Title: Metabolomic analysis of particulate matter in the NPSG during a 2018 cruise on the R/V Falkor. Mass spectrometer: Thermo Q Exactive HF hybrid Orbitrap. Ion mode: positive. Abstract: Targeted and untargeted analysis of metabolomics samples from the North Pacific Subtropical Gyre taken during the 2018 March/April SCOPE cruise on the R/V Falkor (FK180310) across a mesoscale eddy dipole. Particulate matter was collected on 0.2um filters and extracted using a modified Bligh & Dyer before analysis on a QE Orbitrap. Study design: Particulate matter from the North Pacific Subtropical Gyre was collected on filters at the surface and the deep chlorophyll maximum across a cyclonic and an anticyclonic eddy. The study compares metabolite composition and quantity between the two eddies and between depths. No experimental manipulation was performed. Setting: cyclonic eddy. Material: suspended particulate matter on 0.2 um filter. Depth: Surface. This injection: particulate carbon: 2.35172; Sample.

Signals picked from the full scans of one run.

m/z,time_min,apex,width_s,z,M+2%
98.097,0.13,4.4e5,5,-,-
125.108,0.13,4.2e5,6,-,-
128.954,0.15,1.8e8,25,1,1
234.918,0.15,4.3e7,11,1,1
274.910,0.15,3.3e7,8,1,-
168.946,0.15,2.3e7,18,1,1
340.882,0.15,1.7e7,6,1,-
62.982,0.15,1.7e7,42,-,-
380.875,0.15,9.7e6,5,-,-
318.900,0.15,8.0e6,7,1,-
296.918,0.15,5.2e6,11,1,-
402.883,0.15,4.8e6,6,-,-
424.865,0.15,4.2e6,5,-,-
486.865,0.15,3.1e6,5,-,-
380.900,0.15,2.9e6,8,-,-
250.892,0.15,2.7e6,22,-,-
526.884,0.15,2.6e6,7,-,-
464.883,0.15,2.4e6,7,-,-
208.939,0.15,2.3e6,12,-,-
632.848,0.15,2.1e6,5,-,-
570.848,0.15,2.1e6,5,-,-
548.866,0.15,2.1e6,5,1,-
290.884,0.15,2.1e6,14,-,-
716.831,0.15,1.8e6,5,-,-
212.936,0.15,1.6e6,17,-,-
508.847,0.15,1.4e6,5,-,-
314.903,0.15,1.3e6,6,-,-
252.929,0.15,1.2e6,12,-,-
358.919,0.15,1.1e6,11,-,-
356.856,0.15,1.1e6,12,-,-
610.866,0.15,1.0e6,6,-,-
184.920,0.15,1.0e6,35,-,-
396.849,0.15,8.5e5,7,-,-
694.849,0.15,8.3e5,5,-,-
78.956,0.15,8.0e5,58,-,-
800.813,0.15,7.9e5,5,-,-
420.868,0.15,7.0e5,5,-,-
778.831,0.15,6.1e5,5,-,-
462.821,0.15,5.9e5,8,-,-
738.813,0.15,5.9e5,5,-,-
334.875,0.15,5.2e5,15,-,-
442.901,0.15,4.5e5,8,-,-
358.893,0.15,4.4e5,3,-,-
354.896,0.15,4.2e5,5,-,-
822.795,0.15,4.1e5,5,-,-
144.928,0.16,6.4e6,42,1,8
269.035,0.18,7.1e5,50,-,-
80.050,0.18,4.5e5,15,-,-
112.076,0.18,4.1e5,298,-,-
296.046,0.19,5.8e6,54,1,-
122.097,0.19,5.1e6,553,1,-
306.191,0.19,4.3e5,79,-,-
341.104,0.24,5.1e5,50,-,-
292.908,0.25,4.8e5,68,-,-
83.061,0.59,1.9e6,546,-,-
64.017,0.59,1.4e6,51,-,-
226.937,0.59,5.9e5,75,1,-
186.944,0.66,9.8e5,111,-,-
272.970,1.30,5.2e5,307,-,-
304.176,1.55,7.2e5,9,1,-
348.202,1.55,6.4e5,9,1,-
118.065,1.61,6.6e5,261,1,-
214.090,1.63,1.6e6,25,1,4
113.060,1.66,9.3e5,23,1,-
198.185,1.75,1.0e6,11,1,-
196.170,1.75,9.2e5,9,1,-
432.281,1.77,6.8e5,7,1,-
388.254,1.80,1.2e6,6,1,-
184.170,1.80,9.1e5,18,1,-
344.228,1.83,1.8e6,7,1,-
226.180,1.83,6.5e5,8,1,-
244.191,1.83,4.6e5,7,1,-
300.202,1.88,1.5e6,7,1,-
283.175,1.88,8.0e5,7,1,-
239.149,1.94,1.9e6,7,1,-
256.176,1.94,7.1e5,7,-,-
100.076,1.99,1.3e6,294,-,-
135.102,2.01,6.5e5,23,-,-
157.083,2.01,4.9e5,5,-,-
195.123,2.02,2.9e6,5,1,-
109.065,2.02,5.6e5,258,-,-
109.102,2.02,5.2e5,247,-,-
212.149,2.02,4.7e5,5,-,-
97.065,2.04,1.2e6,283,1,-
169.086,2.04,1.1e6,247,-,-
114.092,2.04,8.0e5,21,-,-
183.102,2.04,7.1e5,214,1,-
95.086,2.04,6.9e5,265,1,-
227.128,2.04,5.8e5,77,1,-
115.076,2.04,5.6e5,283,-,-
137.096,2.04,5.0e5,299,-,-
138.091,2.05,5.8e6,120,1,-
239.139,2.05,4.9e5,7,-,-
202.180,2.07,5.0e5,9,-,-
120.973,2.08,5.4e5,251,-,-
132.102,2.08,4.9e5,124,-,-
152.071,2.10,1.6e6,19,1,-
151.097,2.16,9.5e5,22,-,-
168.066,2.24,5.0e5,175,-,-
122.007,2.25,1.0e6,381,-,-
124.041,2.25,7.7e5,57,1,-
182.118,2.33,4.6e5,31,-,-
260.113,2.44,6.2e5,22,1,-
123.056,2.48,2.1e6,22,1,-
87.092,2.61,3.9e6,4,-,-
111.092,2.61,6.4e5,4,-,-
85.077,2.61,4.7e5,6,-,-
87.092,2.91,6.5e5,4,-,-
124.042,2.99,4.3e5,10,-,-
144.982,3.00,3.2e6,67,-,-
146.980,3.00,1.4e6,67,-,-
353.936,3.05,8.7e5,59,-,-
87.092,3.05,7.7e5,4,-,-
111.092,3.05,6.9e5,4,-,-
121.040,3.13,7.1e5,20,1,-
139.050,3.15,5.2e5,20,-,-
171.084,3.18,2.3e6,18,-,-
153.074,3.18,1.5e6,18,1,-
150.113,3.24,7.2e5,20,1,-
124.039,3.25,3.0e6,20,1,-
214.065,3.36,6.5e5,25,1,-
181.127,3.48,4.3e5,22,-,-
268.104,3.55,3.8e6,18,1,-
139.075,3.58,5.2e5,297,-,-
130.086,3.64,4.8e5,32,-,-
136.062,3.82,6.5e6,16,1,-
139.053,3.84,4.6e5,15,-,-
388.037,3.84,4.5e5,16,-,-
137.059,3.85,5.6e5,16,-,-
87.092,3.90,6.9e5,4,-,-
104.071,4.07,5.5e5,252,-,-
121.101,4.07,4.9e5,299,-,-
181.102,4.11,4.5e5,18,-,-
338.342,4.28,9.5e5,175,-,-
138.055,4.31,8.4e7,16,1,-
94.066,4.32,6.6e5,18,-,-
334.186,4.32,4.3e5,424,-,-
154.053,4.39,6.9e6,14,1,4
176.035,4.39,6.1e5,13,-,-
166.086,4.39,5.8e5,25,-,-
120.081,4.39,5.0e5,20,-,-
174.022,4.51,1.3e6,15,1,5
123.081,4.60,2.4e6,301,-,-
111.081,4.68,9.5e5,299,-,-
312.041,4.68,8.2e5,195,-,-
137.046,4.77,6.5e6,21,-,-
61.040,4.77,9.4e5,100,-,-
159.028,4.81,1.3e6,21,1,-
112.051,4.83,1.1e6,19,1,-
196.108,4.86,4.5e5,29,-,-
144.102,4.98,1.0e7,17,1,-
206.139,5.04,4.4e5,20,-,-
132.102,5.05,1.1e7,20,1,-
130.159,5.07,1.1e6,20,1,-
219.170,5.08,8.1e5,13,1,-
326.056,5.10,1.1e6,30,-,-
87.092,5.10,9.4e5,4,-,-
384.109,5.10,5.7e5,32,-,-
207.170,5.13,1.5e6,15,1,-
78.081,5.16,4.7e5,24,-,-
151.144,5.17,8.5e7,15,1,-
157.097,5.17,7.9e5,24,-,-
401.125,5.19,2.0e7,18,1,1
152.141,5.19,7.0e5,14,-,-
76.076,5.22,2.2e8,23,1,-
77.073,5.22,8.3e5,23,-,-
490.058,5.23,8.0e5,19,1,-
463.047,5.23,4.5e5,20,-,-
92.037,5.26,1.2e6,484,-,-
162.113,5.32,1.0e6,26,1,-
117.049,5.40,7.2e6,16,1,2
112.051,5.40,1.4e6,16,1,-
139.030,5.40,4.3e5,16,-,-
90.092,5.41,2.3e6,13,1,-
152.071,5.43,1.9e6,28,1,-
106.087,5.43,1.3e6,18,-,-
181.012,5.51,3.4e7,21,1,-
296.046,5.51,1.1e6,132,-,-
97.065,5.55,1.1e6,30,-,-
204.123,5.58,9.5e5,25,1,8
180.008,5.58,7.1e5,20,-,-
179.005,5.60,1.8e6,20,-,-
353.936,5.60,8.2e5,125,-,-
336.202,5.60,4.4e5,445,-,-
62.982,5.64,9.0e5,33,-,-
123.100,5.66,4.4e5,237,-,-
193.155,5.67,2.7e6,18,1,-
141.066,5.70,1.6e6,20,1,-
140.068,5.70,7.9e5,20,-,-
119.090,5.72,2.3e7,22,1,1
97.065,5.72,9.6e5,13,-,-
117.756,5.73,4.2e5,13,-,-
118.418,5.73,4.1e5,13,-,-
118.086,5.79,4.1e8,22,-,-
124.100,5.79,2.2e7,21,-,-
176.140,5.79,8.2e5,20,-,-
235.165,5.79,6.1e5,12,1,-
123.097,5.79,5.7e5,21,-,-
120.093,5.79,5.7e5,19,-,-
100.076,5.90,9.9e5,187,-,-
62.983,5.91,6.9e5,49,-,-
137.046,5.93,1.5e6,22,1,-
291.070,5.93,6.3e5,23,1,-
153.077,5.99,9.1e5,23,1,-
338.342,5.99,9.0e5,187,-,-
160.097,6.19,1.8e6,19,1,-
97.065,6.21,1.2e6,152,-,-
347.145,6.27,1.2e6,19,1,-
138.055,6.31,2.8e7,20,1,-
176.128,6.33,4.3e5,21,-,-
185.092,6.57,6.1e5,20,1,-
175.108,6.59,7.9e5,24,1,-
169.086,6.63,1.1e6,173,-,-
170.118,6.63,6.9e5,22,1,-
209.084,6.65,1.1e6,18,1,6
99.045,6.68,4.2e5,185,-,-
152.057,6.70,1.5e7,16,1,1
155.054,6.70,6.1e6,16,1,-
174.039,6.70,3.7e6,18,1,-
177.036,6.70,1.5e6,18,1,-
166.065,6.70,8.0e5,65,-,-
190.013,6.70,4.5e5,19,-,-
162.113,6.71,1.3e7,18,1,-
168.066,6.71,5.9e5,152,-,-
139.050,6.71,5.2e5,31,-,-
146.118,6.79,6.4e5,18,-,-
148.097,6.85,6.3e6,17,1,-
236.149,6.85,1.9e6,18,1,-
104.071,6.85,1.1e6,109,-,-
180.102,6.87,1.8e6,16,1,-
62.061,6.88,4.2e6,177,-,-
173.092,6.88,5.4e5,15,-,-
121.032,6.93,2.8e7,16,1,5
165.058,6.93,6.3e6,16,1,5
160.097,6.96,9.8e6,16,1,-
147.047,6.96,4.0e6,16,1,4
312.041,7.05,8.9e5,100,-,-
122.081,7.06,1.9e6,15,1,-
130.086,7.06,4.8e5,30,-,-
126.137,7.09,7.2e5,17,1,-
160.133,7.18,1.1e6,16,1,-
166.065,7.24,1.1e6,33,-,-
171.113,7.27,7.8e5,160,-,-
155.082,7.29,9.8e6,15,1,-
178.108,7.37,6.0e5,18,-,-
116.071,7.46,8.4e6,16,1,-
176.128,7.46,5.9e5,16,-,-
70.066,7.49,9.2e5,16,-,-
123.115,7.52,3.6e6,16,1,-
143.082,7.52,2.0e6,16,-,-
122.109,7.52,8.6e5,16,-,-
184.956,7.52,5.8e5,32,1,-
227.981,7.62,1.6e6,30,-,-
225.983,7.62,1.4e6,33,1,-
246.097,7.62,7.4e5,20,1,-
186.954,7.62,6.5e5,32,-,-
144.102,7.71,5.1e6,17,1,-
82.014,7.76,1.0e6,110,-,-
100.025,7.78,6.6e5,107,1,16
123.041,7.79,1.8e7,122,1,14
141.051,7.79,2.6e6,103,1,14
124.041,7.79,2.2e6,119,1,6
181.031,7.79,9.3e5,80,-,-
97.992,7.79,8.2e5,122,-,-
164.067,7.81,8.6e6,112,-,-
166.065,7.81,1.2e6,65,-,-
161.063,7.81,4.1e5,20,-,-
139.018,7.88,1.1e6,113,1,-
165.068,7.88,9.0e5,112,1,9
132.102,7.91,3.4e7,16,1,-
166.086,7.91,8.6e5,16,1,-
268.015,7.93,7.1e5,153,-,-
166.046,7.93,6.2e5,111,-,-
250.988,7.98,1.0e7,158,1,-
265.004,7.98,7.5e5,163,-,-
118.087,7.99,1.3e7,4,1,-
138.055,7.99,2.0e6,4,-,-
160.097,7.99,1.6e6,18,1,-
155.082,7.99,6.6e5,5,-,-
126.896,7.99,4.9e5,4,-,-
87.092,7.99,4.7e5,4,-,-
124.897,7.99,4.1e5,4,-,-
193.090,8.20,1.3e6,10,1,5
136.047,8.20,7.6e5,18,-,-
131.070,8.20,4.7e5,12,-,-
135.047,8.22,1.1e8,18,1,5
63.027,8.22,5.0e5,16,-,-
162.113,8.23,5.2e6,24,1,-
61.040,8.23,7.3e5,29,-,-
179.074,8.28,5.7e6,21,1,-
146.118,8.31,3.1e6,21,-,-
129.066,8.32,4.0e6,15,1,-
246.097,8.63,1.5e6,19,1,-
236.149,8.64,2.7e6,14,1,-
101.108,8.67,5.2e5,9,-,-
92.037,8.70,7.6e5,75,1,-
212.095,8.76,2.3e6,176,1,-
259.129,8.76,1.1e6,10,1,-
148.106,8.83,3.0e6,21,1,-
165.133,8.83,6.7e5,19,1,-
149.063,8.83,6.2e5,14,1,-
135.048,8.90,7.7e6,4,-,-
118.087,8.90,7.3e6,4,-,-
80.948,8.90,4.2e6,4,-,-
87.092,8.90,2.2e6,4,-,-
132.102,8.90,1.6e6,4,-,-
198.965,8.90,6.9e5,4,1,71
718.022,8.90,4.6e5,11,-,-
64.017,8.90,4.3e5,4,-,-
90.056,8.93,4.5e5,14,-,-
74.097,8.98,3.5e7,7,1,-
75.100,8.98,1.7e6,7,-,-
176.128,9.02,1.2e6,17,1,-
80.948,9.10,5.6e5,4,-,-
195.069,9.15,5.4e5,15,1,-
104.107,9.22,4.6e7,5,1,-
252.144,9.24,5.0e6,10,1,2
336.053,9.27,1.6e6,52,-,-
179.041,9.27,1.2e6,51,-,-
551.062,9.27,9.0e5,32,-,-
393.051,9.27,7.7e5,50,-,-
442.060,9.27,5.8e5,40,-,-
338.050,9.28,3.2e6,51,-,-
340.047,9.28,2.5e6,52,-,-
446.054,9.28,1.8e6,39,-,-
444.057,9.28,1.6e6,40,1,-
552.061,9.28,1.3e6,31,-,-
448.051,9.28,1.2e6,39,-,-
499.057,9.28,1.1e6,38,-,-
497.060,9.28,8.8e5,39,1,-
285.047,9.28,8.4e5,50,-,-
501.054,9.28,8.0e5,39,-,-
391.054,9.28,7.8e5,50,-,-
721.056,9.28,6.9e5,46,1,23
287.044,9.28,5.4e5,45,-,-
283.050,9.28,5.0e5,50,-,-
450.048,9.28,4.5e5,40,-,-
101.108,9.28,4.1e5,4,-,-
713.067,9.30,1.1e7,48,1,80
711.070,9.30,9.6e6,48,1,-
717.061,9.30,4.9e6,48,1,42
709.073,9.30,4.5e6,51,1,-
121.068,9.30,2.1e6,4,-,-
245.113,9.30,1.7e6,7,1,-
177.044,9.30,1.3e6,51,-,-
554.058,9.30,1.1e6,32,1,36
707.076,9.30,1.1e6,48,1,-
553.059,9.30,1.1e6,36,-,-
716.062,9.30,1.1e6,36,-,-
342.045,9.30,1.0e6,52,-,-
550.063,9.30,5.6e5,31,-,-
607.060,9.30,4.3e5,32,1,53
201.124,9.30,4.2e5,5,-,-
605.063,9.30,4.2e5,36,-,-
127.087,9.31,4.6e5,5,-,-
137.063,9.33,2.2e6,5,1,5
115.087,9.33,1.0e6,5,-,-
103.087,9.33,7.6e5,5,-,-
60.065,9.38,1.1e6,6,-,-
117.114,9.38,4.8e5,4,-,-
115.958,9.38,4.6e5,58,-,-
170.994,9.39,1.0e6,59,-,-
172.991,9.39,8.3e5,46,-,-
132.077,9.44,4.1e5,4,-,-
117.055,9.45,4.5e5,22,-,-
179.074,9.47,4.8e6,22,1,5
194.010,9.53,4.3e6,64,1,82
198.004,9.53,8.5e5,59,-,-
156.984,9.55,1.3e6,57,1,34
198.011,9.55,1.2e6,44,-,-
166.957,9.55,4.5e5,68,-,-
200.008,9.55,4.1e5,37,-,-
152.983,9.56,2.4e6,70,1,78
156.978,9.56,4.7e5,70,-,-
289.930,9.58,9.9e5,26,-,-
132.077,9.58,7.2e5,18,-,-
269.105,9.58,6.0e5,18,-,-
291.926,9.58,5.6e5,27,1,28
115.958,9.58,4.7e5,13,-,-
287.933,9.63,5.5e5,29,1,-
258.110,9.66,1.8e6,15,1,-
159.017,9.67,1.1e6,25,1,45
182.033,9.69,7.2e6,20,1,45
141.007,9.69,3.8e6,19,1,44
176.092,9.70,1.6e6,13,1,-
198.997,9.70,9.3e5,6,1,58
90.056,9.70,5.7e5,12,-,-
93.074,9.70,5.5e5,13,-,-
142.007,9.70,4.7e5,19,-,-
193.053,9.72,5.0e6,15,1,4
240.023,9.72,4.4e5,22,1,58
123.041,9.76,4.1e7,201,1,15
124.041,9.76,5.2e6,201,1,1
225.021,9.76,9.9e5,190,-,-
157.074,9.76,9.1e5,17,1,-
143.049,9.76,9.0e5,202,-,-
313.001,9.76,7.8e5,189,-,-
155.982,9.76,6.6e5,197,-,-
269.011,9.76,5.0e5,190,1,29
62.061,9.78,5.8e6,62,1,-
